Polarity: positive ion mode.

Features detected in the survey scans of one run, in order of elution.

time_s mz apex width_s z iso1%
753 557.433 1.1e1 4 - -
754 101.071 1.6e1 5 - -
754 473.339 3.5e1 4 - -
754 184.988 3.5e1 7 - -
755 512.408 4.9e1 9 - -
757 512.414 5.4e1 8 - -
757 128.949 1.9e1 4 - -
757 117.960 1.3e1 12 - -
757 100.012 1.1e1 9 - -
758 517.368 3.4e1 11 - -
758 158.002 2.1e1 10 - -
758 498.286 1.4e1 4 - -
759 115.965 3.0e1 15 - -
759 112.517 2.8e1 13 - -
759 556.446 2.0e1 4 - -
759 223.996 1.6e1 3 - -
759 165.984 1.5e1 5 - -
760 451.363 2.5e1 3 - -
761 141.959 3.7e1 7 - -
761 452.375 1.7e1 7 1 42
761 143.962 4.2e1 7 - -
761 137.965 1.6e1 4 - -
762 473.342 5.3e1 4 - -
762 141.965 5.2e1 5 - -
763 580.333 2.3e1 5 - -
763 495.386 1.2e1 4 - -
763 143.957 3.2e1 5 - -
763 115.968 2.3e1 5 - -
764 482.418 1.8e1 3 - -
764 241.886 2.2e1 4 - -
764 451.363 2.1e1 6 - -
764 117.958 1.5e1 5 - -
764 423.299 1.4e1 3 - -
765 581.308 1.5e1 3 - -
765 468.383 4.5e1 6 - -
765 335.265 1.9e1 3 - -
765 589.374 1.6e1 5 - -
766 303.687 1.5e1 4 - -
766 424.366 3.7e1 9 - -
766 622.362 2.6e1 5 - -
766 158.004 1.6e1 3 - -
766 433.228 1.5e1 6 - -
767 115.964 2.6e1 8 - -
767 407.337 3.9e1 11 - -
767 588.366 3.7e1 4 - -
767 128.945 1.4e1 5 - -
767 336.297 1.1e1 7 - -
768 452.374 2.6e1 4 - -
768 496.420 1.4e1 5 - -
768 363.303 2.3e1 3 - -
769 112.515 2.4e1 4 - -
769 143.959 5.0e1 23 - -
769 158.001 1.9e1 4 - -
770 113.966 3.2e1 21 - -
771 158.964 3.5e1 6 - -
771 137.966 1.2e1 10 - -
771 408.367 4.3e1 7 - -
771 184.988 4.1e1 10 - -
771 335.259 3.7e1 8 - -
771 141.958 3.6e1 11 - -
771 110.020 2.7e1 8 - -
772 241.887 2.5e1 7 - -
772 506.322 1.4e1 5 - -
773 471.242 2.3e1 5 - -
773 100.012 1.8e1 9 - -
774 489.262 2.8e1 3 - -
774 512.409 2.0e1 4 - -
774 335.255 2.9e1 4 - -
774 243.884 2.1e1 11 - -
774 562.199 1.9e1 8 - -
775 394.345 2.5e1 5 - -
775 567.199 1.7e1 8 - -
775 158.003 1.6e1 7 - -
776 491.270 6.8e1 8 - -
776 363.308 4.5e1 11 - -
776 531.262 5.7e1 7 - -
777 565.205 4.6e1 7 - -
777 766.535 1.3e1 5 - -
777 1018.557 1.3e1 4 - -
778 113.016 2.6e1 33 - -
778 563.200 2.6e1 7 - -
778 144.979 1.3e1 4 - -
778 492.285 2.4e1 3 - -
778 407.324 1.7e1 4 - -
778 469.117 1.3e1 7 - -
779 546.323 5.0e1 3 - -
780 184.984 3.9e1 5 - -
780 580.309 2.1e1 5 - -
781 385.294 4.2e1 5 - -
781 895.500 4.1e1 7 - -
781 110.018 2.7e1 20 - -
781 182.966 2.7e1 14 - -
781 394.355 1.8e1 5 - -
781 549.410 4.9e1 6 - -
781 659.365 3.5e1 5 - -
781 678.479 1.9e1 3 - -
781 747.417 1.5e1 3 - -
781 128.947 1.4e1 7 - -
781 497.298 1.4e1 5 - -
781 154.969 1.3e1 5 - -
782 711.465 5.6e1 7 1 36
782 873.514 5.4e1 7 - -
782 465.219 5.1e1 12 - -
782 335.261 2.9e1 6 - -
782 473.331 2.0e1 4 - -
782 452.403 1.6e1 3 - -
782 890.553 2.8e1 6 1 62
782 114.015 1.3e1 4 - -
783 659.343 3.5e1 5 - -
783 184.988 5.6e1 11 - -
783 145.958 1.6e1 3 - -
783 341.258 1.5e1 12 - -
783 722.479 1.4e1 4 - -
784 678.464 1.6e1 5 - -
784 271.088 1.2e1 3 - -
784 117.959 1.1e1 5 - -
785 142.991 1.5e1 3 - -
786 634.442 1.8e1 9 - -
786 464.223 1.2e1 4 - -
786 571.438 1.1e1 5 - -
787 140.996 3.6e1 6 - -
787 812.447 2.5e1 8 - -
787 617.420 1.2e1 4 - -
787 549.404 4.2e1 5 - -
787 545.383 3.2e1 12 - -
787 366.375 1.4e1 5 - -
787 874.519 1.4e1 5 - -
787 891.538 1.2e1 7 - -
787 158.000 1.2e1 4 - -
787 468.382 1.1e1 4 - -
788 113.015 3.1e1 20 - -
788 186.983 2.5e1 4 - -
788 742.468 1.4e1 5 - -
788 113.967 2.2e1 3 - -
788 635.438 1.1e1 8 - -
789 184.983 3.2e1 3 - -
789 112.517 2.5e1 10 - -
789 271.188 1.1e1 3 - -
790 165.986 2.0e1 3 - -
791 353.273 6.3e1 7 1 32
791 100.011 1.4e1 12 - -
791 547.380 1.1e1 6 - -
791 158.964 3.6e1 14 - -
791 243.887 2.7e1 8 - -
792 155.015 1.3e1 3 - -
792 458.234 1.3e1 4 - -
792 408.359 1.2e1 7 - -
792 366.368 1.6e1 3 - -
792 142.991 1.5e1 7 - -
793 457.230 5.7e1 10 - -
793 113.962 2.4e1 10 - -
793 871.494 1.6e1 6 - -
793 165.990 1.6e1 4 - -
793 530.182 1.2e1 2 - -
794 263.238 7.2e1 12 - -
794 502.360 1.3e1 7 - -
794 489.167 3.7e1 6 - -
794 593.091 1.2e1 5 - -
794 284.919 1.2e1 5 - -
795 140.993 3.2e1 6 - -
795 155.007 2.1e1 5 - -
795 869.482 5.6e1 8 - -
795 409.085 1.7e1 5 - -
795 381.055 1.5e1 5 - -
795 101.009 1.2e1 5 - -
796 457.236 6.0e1 4 - -
796 493.167 3.7e1 10 - -
796 115.966 3.6e1 21 - -
796 186.975 3.4e1 20 - -
796 101.069 1.5e1 16 - -
796 117.965 1.4e1 7 - -
797 487.365 2.6e1 4 - -
797 418.242 3.4e1 3 - -
798 137.967 1.3e1 4 - -
798 138.977 1.1e1 3 - -
798 143.962 4.7e1 13 - -
798 141.985 3.9e1 11 - -
798 182.962 3.1e1 5 - -
799 526.431 2.4e1 3 - -
799 100.013 1.7e1 7 - -
799 117.958 1.6e1 6 - -
799 284.906 1.4e1 4 - -
800 113.968 2.1e1 3 - -
800 243.887 2.5e1 5 - -
800 142.987 1.9e1 4 - -
800 145.956 1.9e1 4 - -
801 140.999 3.4e1 3 - -
801 115.968 2.8e1 3 - -
802 489.163 1.3e1 4 - -
803 140.994 3.6e1 13 - -
803 256.916 1.2e1 4 - -
804 487.355 3.7e1 7 - -
804 487.346 3.6e1 7 - -
804 243.879 3.2e1 4 - -
804 284.911 1.9e1 7 - -
804 526.423 1.6e1 3 - -
805 115.963 2.5e1 3 - -
805 354.267 1.6e1 4 - -
805 100.011 1.6e1 2 - -
806 113.964 1.8e1 6 - -
